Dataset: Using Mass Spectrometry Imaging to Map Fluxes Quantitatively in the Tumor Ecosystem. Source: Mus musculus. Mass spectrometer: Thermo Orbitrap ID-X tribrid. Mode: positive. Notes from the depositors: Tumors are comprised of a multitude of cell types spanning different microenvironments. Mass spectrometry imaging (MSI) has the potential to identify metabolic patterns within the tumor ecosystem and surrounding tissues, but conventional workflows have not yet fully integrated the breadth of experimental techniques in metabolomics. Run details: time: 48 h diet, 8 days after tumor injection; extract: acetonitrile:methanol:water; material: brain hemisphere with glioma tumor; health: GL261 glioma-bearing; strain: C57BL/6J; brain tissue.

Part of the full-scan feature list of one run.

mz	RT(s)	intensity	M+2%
212.095	35	3.9e5	-
91.029	35	1.7e5	-
122.096	35	1.5e5	-
92.037	37	8.6e5	-
812.544	41	2.1e5	-
492.324	41	1.0e5	-
885.548	41	9.5e4	-
762.528	41	9.3e4	-
790.559	42	3.0e5	-
788.544	42	2.4e5	-
836.544	44	4.1e6	9
485.431	44	8.5e5	-
680.480	44	8.1e5	-
790.538	44	7.7e5	-
724.528	44	6.8e5	-
663.454	44	6.4e5	-
744.591	44	4.4e5	-
744.554	44	3.2e5	-
470.254	44	2.4e5	-
876.559	44	2.3e5	83
662.572	44	2.3e5	-
81.045	44	2.0e5	-
834.528	44	1.8e5	-
780.590	44	1.7e5	-
627.535	44	1.6e5	-
84.510	44	1.5e5	-
79.042	44	1.4e5	-
887.564	44	1.3e5	-
564.535	44	1.2e5	-
812.654	44	9.9e4	-
514.280	44	9.5e4	-
139.111	44	7.9e4	-
427.378	46	4.2e7	4
760.585	46	2.9e7	10
444.405	46	1.7e7	4
734.570	46	9.0e6	12
782.570	46	8.5e6	-
810.601	46	7.7e6	10
806.569	46	7.0e6	-
786.601	46	5.2e6	-
758.570	46	4.9e6	18
788.616	46	4.9e6	14
834.601	46	3.2e6	13
808.584	46	3.1e6	-
792.554	46	2.6e6	15
768.554	46	1.8e6	13
764.523	46	1.7e6	29
748.528	46	1.5e6	-
776.559	46	1.4e6	13
832.585	46	1.3e6	-
315.253	46	1.3e6	-
84.509	46	1.2e6	-
746.606	46	9.4e5	-
870.775	46	8.5e5	-
774.543	46	8.2e5	-
203.128	46	7.1e5	-
750.543	46	6.8e5	-
752.559	46	6.0e5	-
173.478	46	5.2e5	-
756.554	46	5.2e5	-
794.606	46	4.1e5	-
740.523	46	4.1e5	16
838.631	46	3.7e5	-
81.618	46	3.6e5	-
718.574	46	3.1e5	-
780.554	46	3.1e5	85
86.952	46	3.0e5	-
185.117	46	2.9e5	-
830.570	46	2.8e5	-
90.066	46	2.7e5	-
455.409	46	2.6e5	-
746.570	46	2.6e5	-
796.585	46	2.5e5	-
89.618	46	2.5e5	-
854.570	46	2.1e5	-
472.436	46	1.8e5	-
718.539	46	1.7e5	-
106.844	46	1.5e5	-
720.590	46	1.4e5	-
804.554	46	1.3e5	-
728.559	46	1.3e5	-
729.563	46	1.1e5	-
87.176	46	9.0e4	-
89.730	46	8.4e4	-
185.114	46	7.9e4	-
732.554	47	3.2e6	-
706.538	47	8.1e5	15
84.621	47	5.2e5	-
173.477	47	4.9e5	-
768.590	47	3.3e5	-
760.544	47	2.2e5	-
84.285	47	1.8e5	-
774.601	47	1.6e5	-
782.537	47	1.5e5	-
81.730	47	1.4e5	-
858.601	47	1.2e5	-
81.394	47	1.1e5	-
819.609	47	9.5e4	-
820.585	47	8.5e4	-
98.984	47	8.0e4	-
267.172	49	2.4e5	-
806.539	49	1.8e5	-
348.202	49	1.6e5	-
720.554	49	1.2e5	-
704.522	49	1.2e5	-
790.576	49	9.5e4	-
84.732	49	8.4e4	-
702.543	49	7.0e4	-
730.539	51	3.0e5	-
119.085	51	1.8e5	-
318.191	51	1.5e5	-
392.228	51	1.2e5	-
793.594	51	1.1e5	-
732.534	51	8.0e4	-
415.212	53	3.6e6	3
432.238	53	1.8e6	4
731.607	53	5.9e5	12
729.591	53	3.3e5	-
703.575	53	2.8e5	-
508.325	53	1.3e5	-
696.438	53	1.3e5	-
250.119	53	1.2e5	-
493.650	53	7.8e4	-
379.249	53	7.4e4	-
226.180	53	6.8e4	-
301.164	53	6.6e4	-
91.054	53	6.1e4	-
113.060	54	7.8e5	-
247.154	54	5.8e5	-
564.359	54	3.0e5	-
608.385	54	2.6e5	-
652.412	54	2.4e5	-
415.203	54	2.1e5	-
401.262	54	1.6e5	-
281.138	54	1.4e5	-
217.107	54	1.3e5	-
315.134	54	1.3e5	-
228.196	54	1.3e5	-
523.001	54	9.5e4	-
264.180	54	9.0e4	-
423.275	54	7.8e4	-
295.117	54	7.7e4	-
263.149	54	7.0e4	-
520.333	56	2.6e5	-
251.185	56	2.3e5	-
502.293	56	1.5e5	-
221.175	56	1.1e5	-
245.059	56	6.5e4	-
175.132	56	6.4e4	-
448.342	58	8.5e5	5
476.307	58	3.5e5	-
432.280	58	3.3e5	-
473.265	58	2.7e5	-
526.293	58	2.3e5	-
544.340	58	2.3e5	-
115.075	58	1.5e5	-
568.340	58	1.3e5	-
191.128	58	9.5e4	-
619.164	58	8.0e4	-
464.314	58	7.5e4	-
176.074	58	7.2e4	-
193.143	59	8.5e6	-
400.342	59	1.3e6	3
524.371	59	1.0e6	6
522.356	59	8.2e5	7
426.358	59	6.6e5	-
175.133	59	4.4e5	-
398.327	59	2.9e5	27
388.254	59	2.7e5	-
215.125	59	2.3e5	-
424.342	59	1.9e5	23
135.102	59	1.7e5	-
209.138	59	1.3e5	-
429.376	59	7.7e4	-
438.298	59	7.6e4	-
496.340	61	3.3e6	4
117.091	61	2.0e6	-
92.037	61	6.9e5	-
372.311	61	5.0e5	-
122.096	61	4.2e5	-
117.090	61	3.6e5	-
210.170	61	2.6e5	-
482.324	61	2.0e5	-
344.228	61	1.5e5	-
520.340	61	1.5e5	-
454.293	61	1.3e5	-
494.324	61	1.2e5	-
480.309	61	1.1e5	-
344.280	63	1.5e5	-
370.295	63	1.4e5	-
468.309	63	6.5e4	-
442.353	63	6.4e4	-
114.090	65	6.5e5	-
92.036	65	1.7e5	-
512.335	65	1.6e5	-
144.982	65	6.7e4	-
190.107	66	3.2e5	-
616.177	66	2.5e5	-
212.095	68	1.2e6	4
171.113	68	3.3e5	-
127.073	68	2.0e5	-
104.071	68	1.2e5	-
194.085	68	1.1e5	-
123.055	70	2.4e6	-
114.091	70	1.3e6	-
123.054	70	3.2e5	-
123.054	76	4.8e5	1
124.059	77	2.9e5	-
80.049	77	1.4e5	-
81.045	79	1.3e5	-
79.042	83	1.4e5	-
91.029	87	1.4e5	-
122.096	91	3.2e5	-
122.096	95	9.9e5	-
81.045	96	1.7e5	-
79.042	96	1.7e5	-
92.037	98	7.7e5	-
91.029	98	1.4e5	-
122.096	104	1.2e6	-
122.095	104	1.8e5	-
400.342	106	1.1e5	-
123.055	108	2.2e6	1
496.340	108	1.4e6	4
524.371	108	2.8e5	5
300.290	108	1.6e5	-
522.356	108	1.6e5	7
482.324	108	1.4e5	5
282.279	108	1.2e5	-
136.112	108	1.1e5	-
91.054	108	7.1e4	-
130.086	110	1.7e5	-
454.293	110	1.4e5	-
372.311	110	1.2e5	-
80.049	110	1.1e5	-
496.329	110	1.1e5	-
123.055	112	2.6e6	1
124.059	112	9.2e5	-
298.097	112	7.2e5	-
635.159	112	1.8e5	-
636.166	112	1.5e5	-
512.335	112	1.3e5	-
619.164	112	9.0e4	-
215.139	112	7.8e4	-
136.062	112	7.0e4	-
310.201	112	6.3e4	-
250.093	115	2.6e5	-
260.186	115	1.1e5	-
220.118	117	1.2e6	1
79.042	117	1.7e5	-
202.107	117	7.0e4	-
92.037	119	7.7e5	-
81.045	119	1.8e5	-
79.042	126	1.7e5	-
246.170	130	8.0e5	1
246.166	132	9.9e4	-
92.037	139	6.8e5	-
79.042	139	1.7e5	-
122.096	141	1.3e5	-
81.045	145	1.7e5	-
201.039	147	9.7e4	-
136.060	151	6.9e4	-
136.062	155	1.5e6	-
232.154	155	1.4e6	1
201.039	155	2.6e5	-
136.060	155	2.0e5	-
155.034	155	6.8e4	-
232.151	156	2.0e5	4
269.101	156	1.4e5	-
268.099	158	9.5e5	3
268.104	160	6.9e6	-
136.062	160	2.6e6	-
114.066	160	1.6e5	-
92.037	162	7.2e5	-
91.029	162	1.5e5	-
122.096	162	1.3e5	-
79.042	170	1.6e5	-
91.029	170	1.4e5	-
114.066	172	1.4e6	1
92.037	172	7.0e5	-
81.045	174	1.7e5	-
79.042	183	1.7e5	-
92.037	185	7.2e5	-
122.096	185	1.5e5	-
91.029	185	1.4e5	-
166.072	185	9.1e4	-
137.044	187	2.8e5	-
92.036	189	1.6e5	-
137.046	191	5.2e6	-
137.044	191	9.3e5	-
137.046	195	9.0e6	-
137.042	197	9.7e4	-
218.135	197	8.6e4	5
218.139	198	7.4e5	1
92.037	198	6.6e5	-
273.084	198	1.4e5	-
138.043	198	1.3e5	-
119.035	198	6.5e4	-
159.028	200	1.9e5	-
138.047	200	8.2e4	-
204.123	206	1.4e5	-
120.080	206	1.4e5	-
171.113	206	7.5e4	-
92.037	208	5.7e5	-
120.080	210	6.7e5	-
118.065	210	7.0e4	6
166.084	212	2.4e5	-
103.054	212	1.6e5	-
189.087	212	8.5e4	-
166.086	214	2.6e6	-
121.084	214	1.7e5	-
103.054	215	4.9e5	-
118.065	215	3.3e5	1
144.102	217	9.1e4	-
120.081	219	3.5e6	-
166.086	219	3.2e6	-
118.065	219	3.8e5	1
76.076	219	8.8e4	-
91.054	219	7.7e4	-
781.256	219	6.9e4	12
166.084	221	3.9e5	3
112.050	221	1.4e5	-
91.029	221	1.4e5	-
114.066	221	8.1e4	-
127.073	225	6.5e4	-
112.050	227	3.3e5	-
79.042	227	1.6e5	-
91.029	227	1.5e5	-
171.113	229	9.1e4	-
118.086	234	8.2e6	-
262.165	236	3.3e5	-
92.037	238	7.3e5	-
118.091	238	8.5e4	-
144.102	240	1.0e5	-
204.123	242	4.1e7	1
118.086	242	3.2e7	-
137.045	242	3.6e6	-
132.102	242	1.9e6	-
86.096	242	6.9e5	-
85.028	242	5.4e5	-
173.478	242	2.8e5	-
132.100	242	2.7e5	-
205.120	242	1.7e5	-
235.165	242	1.5e5	-
86.095	242	1.3e5	-
145.049	242	1.3e5	-
617.180	242	8.6e4	-
102.128	242	7.5e4	-
550.628	242	6.3e4	-
118.085	244	4.9e6	2
85.027	244	1.2e5	-
132.100	246	3.1e5	-
85.028	246	7.6e4	-
144.102	246	7.0e4	-
137.046	247	9.6e6	-
137.044	247	1.5e6	-
119.089	247	9.3e5	-
86.096	247	5.7e5	-
145.049	247	8.5e4	-
269.088	249	1.2e6	-
537.169	249	8.1e5	3
559.150	249	1.8e5	-
162.076	249	8.9e4	-
327.141	249	7.4e4	-
291.070	251	2.6e5	-
138.043	251	1.3e5	-
86.095	251	8.8e4	-
119.035	251	6.1e4	-
137.046	253	1.3e7	-
92.037	253	6.1e5	-
86.096	258	7.3e5	-
152.056	258	9.3e4	-
133.105	258	7.0e4	-
338.050	258	6.3e4	-
171.113	260	1.2e5	-
212.092	262	6.8e4	-
173.092	262	6.3e4	-
248.149	264	6.4e5	1
144.982	264	1.4e5	47
81.045	264	1.4e5	-
104.052	264	1.1e5	10
138.053	264	7.2e4	-
92.037	266	5.8e5	-
138.055	266	4.8e5	-
150.058	268	2.3e6	-
150.057	268	3.4e5	-
104.053	268	3.0e5	4
616.177	268	1.4e5	-
152.054	268	9.7e4	-
138.053	268	7.1e4	-
112.050	270	8.2e4	-
171.113	272	1.2e5	-
104.071	272	1.1e5	-
166.086	273	6.9e4	-
118.085	273	6.6e4	-
268.104	273	6.4e4	-
123.055	273	6.1e4	-
205.097	277	9.1e5	-
112.049	277	3.2e5	2
144.982	277	2.2e5	-
127.073	277	8.5e4	-
